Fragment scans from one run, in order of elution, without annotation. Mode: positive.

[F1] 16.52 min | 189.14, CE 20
84.08 82
144.12 100
189.14 53

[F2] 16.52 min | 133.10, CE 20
70.07 100
116.08 15

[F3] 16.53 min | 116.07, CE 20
70.07 100
71.07 4
116.08 8

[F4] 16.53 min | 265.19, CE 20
70.07 19
115.09 12
116.08 55
133.10 100
134.11 5

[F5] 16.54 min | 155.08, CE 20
110.08 100

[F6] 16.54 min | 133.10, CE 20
70.07 100
71.07 5
116.08 19

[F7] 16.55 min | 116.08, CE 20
70.07 100
116.08 9

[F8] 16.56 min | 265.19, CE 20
70.07 22
115.09 15
116.08 59
133.10 100
134.11 6

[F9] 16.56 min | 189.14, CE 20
84.08 100
130.09 24
144.12 66
189.14 45

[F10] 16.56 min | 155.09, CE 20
110.08 100

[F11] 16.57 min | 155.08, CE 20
110.08 100

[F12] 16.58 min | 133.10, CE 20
70.07 100
71.07 4
116.08 18

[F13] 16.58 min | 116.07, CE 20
70.07 100
71.07 4
116.07 8

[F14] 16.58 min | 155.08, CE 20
110.08 100

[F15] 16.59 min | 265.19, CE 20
70.07 22
115.09 13
116.08 55
133.10 100
134.11 6

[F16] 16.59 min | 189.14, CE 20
84.08 100
130.09 24
144.12 61
189.14 47

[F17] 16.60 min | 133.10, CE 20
70.07 100
71.07 4
116.08 19

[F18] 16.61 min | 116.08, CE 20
70.07 100
71.07 6
116.08 11

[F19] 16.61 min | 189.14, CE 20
84.09 100
130.09 27
144.12 81
172.11 17
189.14 49

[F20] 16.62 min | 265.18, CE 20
70.07 24
115.09 16
116.08 61
133.10 100
134.11 7

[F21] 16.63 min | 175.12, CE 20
70.07 100
116.07 53
118.09 49

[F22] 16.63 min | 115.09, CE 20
70.07 100
71.07 5

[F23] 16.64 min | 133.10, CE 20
70.07 100
71.07 5
116.08 17

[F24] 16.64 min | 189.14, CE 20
84.08 100
86.10 21
130.09 23
144.12 61
189.14 53

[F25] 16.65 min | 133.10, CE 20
70.07 100
71.07 4
116.08 19

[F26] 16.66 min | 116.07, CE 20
70.07 100
116.07 11

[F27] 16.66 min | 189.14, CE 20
84.08 100
130.09 19
144.12 36
189.14 41

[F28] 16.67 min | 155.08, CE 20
110.08 100

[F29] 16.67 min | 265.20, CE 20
70.07 20
115.09 18
116.08 58
133.10 100
134.11 6

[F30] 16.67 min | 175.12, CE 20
70.07 100
118.09 37

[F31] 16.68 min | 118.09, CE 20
70.07 100
71.07 9
116.08 9
118.09 45

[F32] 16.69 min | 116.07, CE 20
70.07 100
71.07 7
116.08 14

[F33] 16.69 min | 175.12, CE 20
70.07 100
118.09 27

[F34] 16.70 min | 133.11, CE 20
70.07 100
71.07 5
116.07 17

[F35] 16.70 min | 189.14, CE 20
84.08 100
130.09 33
144.12 84
189.14 48

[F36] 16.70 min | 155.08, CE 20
110.08 100

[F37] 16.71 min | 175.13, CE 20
70.07 100
116.08 30
118.09 31
175.12 33

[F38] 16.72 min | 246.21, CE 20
70.07 45
133.10 50
246.21 100

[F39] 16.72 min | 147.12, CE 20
84.08 100
130.09 14

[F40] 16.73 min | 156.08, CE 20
98.98 39
110.08 100

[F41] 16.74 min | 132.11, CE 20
70.07 100
116.08 19

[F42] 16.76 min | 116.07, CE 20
70.07 100
116.08 8

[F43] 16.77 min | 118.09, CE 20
70.07 100
71.07 24
118.09 81

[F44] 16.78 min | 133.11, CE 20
70.07 100
71.07 5
116.08 16

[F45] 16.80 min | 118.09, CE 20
70.07 100
118.09 83

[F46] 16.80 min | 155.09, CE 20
110.08 100

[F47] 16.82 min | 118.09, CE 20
70.07 100
118.09 83

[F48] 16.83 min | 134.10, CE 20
70.07 100
71.07 4
116.08 19

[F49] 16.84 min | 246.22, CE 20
246.21 100

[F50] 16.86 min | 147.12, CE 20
84.08 100
130.09 17

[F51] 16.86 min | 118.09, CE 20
70.07 52
118.09 100

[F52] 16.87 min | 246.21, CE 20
246.21 100

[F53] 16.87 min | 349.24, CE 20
175.12 100

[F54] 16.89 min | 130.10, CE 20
70.07 100
116.08 19

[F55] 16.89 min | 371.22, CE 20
197.11 100

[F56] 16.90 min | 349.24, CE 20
175.12 100

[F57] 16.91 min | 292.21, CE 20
118.09 100
175.12 56

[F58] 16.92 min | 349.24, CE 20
175.12 100
176.13 9

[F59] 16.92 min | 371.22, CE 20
197.11 100

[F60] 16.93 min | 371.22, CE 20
197.11 100

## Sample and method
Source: Homo sapiens
MS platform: Bruker Impact II QqTOF
Preparation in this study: Serum extracted with methanol and methyl tert-butyl ether, polar phase reconstituted in acetonitrile/water; HILIC (SeQuant ZIC-pHILIC) LC-MS/MS on Bruker Impact II QqTOF, data-dependent acquisition, positive mode.
Sample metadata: clinical group: compensated NAFLD-related cirrhosis; method: HILIC; SeQuant ZIC-pHILIC Column; Bruker Impact II QqTOF; material: serum; chromatography: HILIC; SeQuant ZIC-pHILIC Column
Dataset: Cirrhosis-related metabolomics study
Accession: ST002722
